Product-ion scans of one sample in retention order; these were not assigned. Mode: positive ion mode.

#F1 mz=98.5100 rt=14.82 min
strong (>30%): 87.0017 96.0068
medium (5-30%): 77.9960 86.0047 88.0047 95.0093 97.0058
weak (<5%): 82.9944 87.0384 87.0926 90.9463

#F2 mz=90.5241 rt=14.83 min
strong (>30%): 87.0020
medium (5-30%): 77.9957
weak (<5%): 88.0213

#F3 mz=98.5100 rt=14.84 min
strong (>30%): 87.0015 96.0073
medium (5-30%): 77.9974 88.0016 90.0074 90.9442 95.0096 97.0058
weak (<5%): 82.9937 85.9957 88.9978 95.0895

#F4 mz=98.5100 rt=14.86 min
strong (>30%): 87.0012 96.0076
medium (5-30%): 77.9958 86.0032
weak (<5%): 90.9453 95.0110 97.0089

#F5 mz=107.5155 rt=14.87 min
strong (>30%): 86.0035 93.0184 95.0108
medium (5-30%): 76.9975 84.0122 86.0575 87.0001 91.8897 96.0074 98.9459 105.0312 105.9859

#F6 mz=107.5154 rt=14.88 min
strong (>30%): 86.0040 87.0023 93.0183 97.9508
medium (5-30%): 76.9988 84.0146 86.0799 94.0204 95.0098 96.0064 97.9878

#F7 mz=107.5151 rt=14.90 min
strong (>30%): 84.0139 86.0017 93.0176 95.0095 95.0272
medium (5-30%): 92.9235 96.0048 97.9518 99.9411 105.0067 105.0243

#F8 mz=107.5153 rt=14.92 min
strong (>30%): 86.0043 93.0183
medium (5-30%): 92.9970 95.0098 95.0273 96.0074 97.0232 97.9478 105.0287

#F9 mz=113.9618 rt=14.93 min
strong (>30%): 90.9451 113.9617
medium (5-30%): 100.9415 108.9566
weak (<5%): 102.0099

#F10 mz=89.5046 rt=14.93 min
strong (>30%): 87.0018
medium (5-30%): 77.9963
weak (<5%): 86.0032

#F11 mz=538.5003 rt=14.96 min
strong (>30%): 498.4923 510.0029 519.0064 519.5004
medium (5-30%): 132.9599 220.0556 287.9361 292.8392 310.8489 337.8847 383.8635 386.4717 431.1273 473.8157 490.2813 493.1142 500.3137 501.2606 507.4900 510.5032 521.4885 524.9432

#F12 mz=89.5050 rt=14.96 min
strong (>30%): 87.0020
medium (5-30%): 81.9355 86.0046 88.0022

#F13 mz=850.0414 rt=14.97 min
strong (>30%): 808.0009 850.0462
medium (5-30%): 416.2784 592.1135 707.0914 724.9874 781.5583 783.0181 804.2786 809.0038
weak (<5%): 248.0854 423.1609 554.8645 627.8342 634.6572 639.8805 665.1483 700.9868 779.7303 790.4940 801.8969 828.5211

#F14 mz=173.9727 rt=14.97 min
strong (>30%): 90.9464 131.9289 149.9592 167.9710
medium (5-30%): 84.9567 90.9006 107.9513 113.9620 126.9224 130.9640 131.9485 132.9568 133.9263 140.9573 142.9553 149.0055 149.9359 150.0139 150.9658 151.9360 156.9608 158.9538

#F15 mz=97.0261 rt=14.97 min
strong (>30%): 87.0023
medium (5-30%): 77.9970 86.0044 88.0042 90.9449
weak (<5%): 95.0103

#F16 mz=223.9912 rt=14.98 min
strong (>30%): 113.9617 141.9562 159.9711
medium (5-30%): 79.0518 84.9571 97.1006 97.9659 114.9610 118.9417 118.9635 129.9806 130.9642 140.9940 156.9798 177.9554 177.9797 180.0199 181.0143 198.9665 200.9694 217.9810 222.1106

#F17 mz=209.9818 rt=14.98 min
strong (>30%): 84.9566 125.9838 143.9948
medium (5-30%): 91.0512 102.9701 113.9631 123.0247 131.9724 133.9659 144.9994 158.0789 160.0863 162.0080 164.9819 167.9639 184.9732 185.0017 185.9762 186.9365 203.0577 203.9364 208.1354

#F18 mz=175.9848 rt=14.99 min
strong (>30%): 84.9575 90.9430 100.9394 128.9486 130.9999 131.9716 132.9613 133.9699 149.0165 150.9673 167.0217 168.9750 173.9865
medium (5-30%): 91.0518 107.9496 111.9839 126.9732 135.9439 146.9608 149.0031 152.9737 153.9520

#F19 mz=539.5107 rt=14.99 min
strong (>30%): 498.4924 507.4979
medium (5-30%): 156.0911 164.0428 293.0032 321.9272 324.9425 339.9453 340.9246 360.8181 362.7409 376.4188 451.9354 454.9268 470.4776 480.9867 490.0084 498.7425 498.9916 507.7928 507.9895 508.5014

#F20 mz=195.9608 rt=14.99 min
strong (>30%): 155.9718 173.9847
medium (5-30%): 77.0334 90.9450 100.9404 107.0464 111.9809 129.9920 132.9572 133.9482 147.9736 150.9673 154.9666 156.9664 157.9708 167.9442 168.9771 171.9911 174.9920 177.0081 194.1167
weak (<5%): 101.9485

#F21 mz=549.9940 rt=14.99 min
strong (>30%): 526.9907 527.4901 538.5012
medium (5-30%): 115.9587 133.9674 526.0004 526.5049 527.9962 537.4966 539.0018 539.4978
weak (<5%): 116.9590 321.9333 433.9468 466.8024 508.9896 517.9835 519.5103 537.0125 540.0112 545.9515

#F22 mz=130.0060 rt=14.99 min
strong (>30%): 86.0952 88.9522 90.9470 100.9419 103.9494 111.9676 113.9602 114.9703 117.0237 118.9669 119.0128 121.9619 128.0715 130.0061
medium (5-30%): 80.0154 86.9446 86.9606 98.0033 99.0123 99.9359 105.0299 115.0550

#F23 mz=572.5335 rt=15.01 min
strong (>30%): 526.5063 539.5004 540.5046
medium (5-30%): 115.9623 131.0025 175.9821 187.9993 306.9641 331.2253 337.1964 347.9382 362.8995 366.4056 379.2498 402.7648 426.7630 442.4736 445.8978 539.5381 543.4866 563.9993 565.9575

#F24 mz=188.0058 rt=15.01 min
strong (>30%): 84.9567 90.9463 118.9419 128.9498 136.9534 145.9304 163.9387 164.9837 181.9495
medium (5-30%): 97.9676 98.9735 100.9433 114.9686 116.9628 116.9871 119.9748 120.9577 125.9617 142.9904 146.0168 177.0173 181.0024

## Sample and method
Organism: Mus musculus
MS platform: maXis
Preparation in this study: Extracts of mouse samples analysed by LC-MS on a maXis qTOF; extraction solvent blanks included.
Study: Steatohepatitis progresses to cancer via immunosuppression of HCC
